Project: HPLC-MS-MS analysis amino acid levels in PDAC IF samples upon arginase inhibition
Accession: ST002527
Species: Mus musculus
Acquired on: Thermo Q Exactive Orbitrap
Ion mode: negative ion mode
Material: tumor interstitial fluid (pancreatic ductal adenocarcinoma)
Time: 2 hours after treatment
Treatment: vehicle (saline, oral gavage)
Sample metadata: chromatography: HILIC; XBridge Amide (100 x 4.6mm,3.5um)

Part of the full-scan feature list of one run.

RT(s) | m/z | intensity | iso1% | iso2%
297 | 116.934 | 5.2e4 | - | -
297 | 156.945 | 2.9e4 | - | -
297 | 255.219 | 2.5e4 | - | -
297 | 134.853 | 2.5e4 | - | -
297 | 308.911 | 2.4e4 | - | -
297 | 173.829 | 1.7e4 | - | -
300 | 132.900 | 4.1e5 | - | -
300 | 218.876 | 2.1e4 | - | -
300 | 157.863 | 1.8e4 | - | -
301 | 65.016 | 2.7e4 | - | -
301 | 255.247 | 2.6e4 | - | -
303 | 125.900 | 1.1e5 | - | -
303 | 138.890 | 6.7e4 | - | -
303 | 235.964 | 2.3e4 | - | -
303 | 147.963 | 2.1e4 | - | -
304 | 91.030 | 3.4e5 | - | -
304 | 120.032 | 2.2e4 | - | -
306 | 132.868 | 2.4e5 | - | -
306 | 164.938 | 6.8e4 | - | -
306 | 60.020 | 4.9e4 | - | -
306 | 263.016 | 4.7e4 | - | -
306 | 236.872 | 4.0e4 | - | -
307 | 73.030 | 5.3e5 | - | -
307 | 159.965 | 2.5e5 | - | -
307 | 219.015 | 1.8e5 | - | -
307 | 155.866 | 1.3e5 | - | -
307 | 156.998 | 8.5e4 | - | -
307 | 63.993 | 6.5e4 | - | -
307 | 105.960 | 4.8e4 | - | -
307 | 136.899 | 4.8e4 | - | -
307 | 97.041 | 4.2e4 | - | -
307 | 254.015 | 3.6e4 | - | -
307 | 124.984 | 3.4e4 | - | -
307 | 62.985 | 3.0e4 | - | -
307 | 312.803 | 2.5e4 | - | -
307 | 220.899 | 2.5e4 | - | -
309 | 137.918 | 2.9e5 | - | -
309 | 143.992 | 2.7e5 | - | -
309 | 209.854 | 6.3e4 | - | -
309 | 94.030 | 4.3e4 | - | -
309 | 148.970 | 3.7e4 | - | -
309 | 123.056 | 3.1e4 | - | -
309 | 195.933 | 2.6e4 | - | -
309 | 198.908 | 2.5e4 | - | -
310 | 121.944 | 3.3e5 | - | -
310 | 112.923 | 7.9e4 | - | -
310 | 156.984 | 6.2e4 | - | -
310 | 106.041 | 6.2e4 | - | -
310 | 211.851 | 4.0e4 | - | -
310 | 283.786 | 3.6e4 | - | -
310 | 171.874 | 3.0e4 | - | -
310 | 213.186 | 2.5e4 | - | -
310 | 217.880 | 2.2e4 | - | -
312 | 316.723 | 7.0e4 | - | -
312 | 285.783 | 4.6e4 | - | -
312 | 343.742 | 4.5e4 | - | -
312 | 359.716 | 4.3e4 | - | -
312 | 112.999 | 2.8e4 | - | -
313 | 94.925 | 5.4e5 | - | -
313 | 118.970 | 4.8e5 | - | -
313 | 142.020 | 4.6e5 | 18 | -
313 | 130.957 | 4.1e5 | - | -
313 | 160.912 | 3.1e5 | - | -
313 | 173.005 | 2.5e5 | - | -
313 | 254.968 | 2.2e5 | - | -
313 | 238.994 | 1.9e5 | - | -
313 | 112.896 | 1.7e5 | - | -
313 | 184.832 | 1.3e5 | - | -
313 | 383.003 | 1.1e5 | - | -
313 | 223.020 | 1.1e5 | - | -
313 | 175.001 | 9.9e4 | - | -
313 | 258.764 | 9.2e4 | - | -
313 | 169.878 | 8.5e4 | - | -
313 | 141.023 | 8.2e4 | - | -
313 | 141.011 | 8.0e4 | - | -
313 | 96.922 | 7.6e4 | - | -
313 | 168.858 | 7.1e4 | - | -
313 | 61.990 | 6.7e4 | - | -
313 | 166.861 | 6.7e4 | - | -
313 | 61.990 | 5.9e4 | - | -
313 | 398.032 | 4.6e4 | - | -
313 | 288.882 | 4.5e4 | - | -
313 | 320.997 | 4.1e4 | - | -
313 | 61.975 | 3.3e4 | - | -
313 | 206.163 | 2.9e4 | - | -
313 | 171.028 | 2.9e4 | - | -
314 | 99.009 | 7.6e5 | - | -
314 | 111.009 | 6.9e5 | - | -
314 | 179.038 | 6.5e5 | - | -
314 | 135.945 | 6.3e5 | - | -
314 | 117.929 | 5.5e5 | - | -
314 | 393.278 | 4.5e5 | 22 | 31
314 | 347.026 | 4.5e5 | - | -
314 | 85.030 | 4.3e5 | - | -
314 | 115.004 | 4.3e5 | - | -
314 | 158.912 | 3.4e5 | - | -
314 | 135.971 | 3.2e5 | - | -
314 | 98.025 | 3.2e5 | - | -
314 | 69.009 | 2.9e5 | - | -
314 | 216.015 | 2.8e5 | - | -
314 | 114.934 | 2.6e5 | - | -
314 | 271.228 | 2.5e5 | - | -
314 | 137.941 | 2.4e5 | - | -
314 | 172.958 | 2.2e5 | - | -
314 | 391.978 | 1.8e5 | - | -
314 | 311.169 | 1.7e5 | - | -
314 | 325.185 | 1.6e5 | - | -
314 | 156.001 | 1.6e5 | - | -
314 | 125.900 | 1.2e5 | - | -
314 | 118.927 | 1.2e5 | - | -
314 | 187.040 | 1.1e5 | - | -
314 | 114.936 | 1.1e5 | - | -
314 | 94.981 | 9.9e4 | - | -
314 | 83.014 | 9.2e4 | - | -
314 | 196.995 | 8.6e4 | - | -
314 | 124.002 | 8.2e4 | - | -
314 | 121.031 | 8.2e4 | - | -
314 | 85.005 | 7.5e4 | - | -
314 | 141.012 | 6.9e4 | - | -
314 | 393.975 | 6.7e4 | - | -
314 | 297.153 | 6.3e4 | - | -
314 | 191.108 | 6.3e4 | - | -
314 | 166.051 | 4.8e4 | - | -
314 | 259.022 | 4.8e4 | - | -
314 | 140.036 | 3.1e4 | - | -
316 | 165.019 | 8.4e5 | 8 | -
316 | 177.041 | 5.6e5 | - | -
316 | 269.212 | 3.7e5 | - | -
316 | 151.040 | 3.0e5 | - | -
316 | 136.991 | 2.3e5 | - | -
316 | 277.158 | 2.2e5 | - | -
316 | 289.056 | 1.8e5 | - | -
316 | 301.052 | 1.7e5 | - | -
316 | 263.041 | 1.7e5 | - | -
316 | 293.176 | 1.7e5 | - | -
316 | 191.056 | 1.7e5 | - | -
316 | 167.108 | 1.4e5 | - | -
316 | 152.996 | 1.3e5 | - | -
316 | 167.878 | 1.3e5 | - | -
316 | 299.259 | 9.6e4 | - | -
316 | 94.991 | 6.9e4 | - | -
316 | 168.030 | 5.3e4 | - | -
316 | 145.014 | 5.3e4 | - | -
316 | 79.030 | 3.7e4 | - | -
317 | 447.135 | 7.1e5 | - | -
317 | 192.083 | 6.6e5 | - | -
317 | 163.040 | 6.2e5 | - | -
317 | 298.239 | 5.5e5 | 17 | -
317 | 369.229 | 5.2e5 | - | -
317 | 135.076 | 4.2e5 | - | -
317 | 181.051 | 4.0e5 | - | -
317 | 211.059 | 3.6e5 | - | -
317 | 205.035 | 3.2e5 | - | -
317 | 171.078 | 2.8e5 | - | -
317 | 313.239 | 2.5e5 | - | -
317 | 275.142 | 2.5e5 | - | -
317 | 297.147 | 2.4e5 | - | -
317 | 497.167 | 2.3e5 | - | -
317 | 267.091 | 2.2e5 | - | -
317 | 143.072 | 1.9e5 | - | -
317 | 96.302 | 1.5e5 | - | -
317 | 209.095 | 1.5e5 | - | -
317 | 149.024 | 1.4e5 | - | -
317 | 163.113 | 1.4e5 | - | -
317 | 227.165 | 1.1e5 | - | -
317 | 315.254 | 1.1e5 | - | -
317 | 155.108 | 9.7e4 | - | -
317 | 379.249 | 9.0e4 | - | -
317 | 337.239 | 9.0e4 | - | -
317 | 249.126 | 8.5e4 | - | -
317 | 349.203 | 8.5e4 | - | -
317 | 127.077 | 8.4e4 | - | -
317 | 198.041 | 8.2e4 | - | -
317 | 125.025 | 5.9e4 | - | -
317 | 251.142 | 5.1e4 | - | -
319 | 253.145 | 5.6e5 | - | -
319 | 211.134 | 5.2e5 | - | -
319 | 333.111 | 4.7e5 | 24 | 23
319 | 333.208 | 4.0e5 | 22 | -
319 | 101.061 | 3.7e5 | - | -
319 | 227.033 | 3.4e5 | - | -
319 | 183.103 | 3.3e5 | - | -
319 | 164.035 | 2.9e5 | - | -
319 | 141.092 | 2.9e5 | - | -
319 | 160.041 | 2.5e5 | - | -
319 | 114.020 | 2.4e5 | - | -
319 | 335.223 | 2.3e5 | - | -
319 | 483.177 | 2.2e5 | - | -
319 | 353.234 | 2.0e5 | - | -
319 | 201.150 | 1.9e5 | - | -
319 | 95.025 | 1.6e5 | - | -
319 | 163.077 | 1.4e5 | - | -
319 | 287.223 | 1.3e5 | - | -
319 | 285.207 | 1.1e5 | - | -
319 | 193.108 | 1.1e5 | - | -
319 | 399.189 | 1.0e5 | - | -
319 | 207.103 | 1.0e5 | - | -
319 | 227.129 | 1.0e5 | - | -
319 | 250.166 | 9.5e4 | - | -
319 | 209.118 | 9.0e4 | - | -
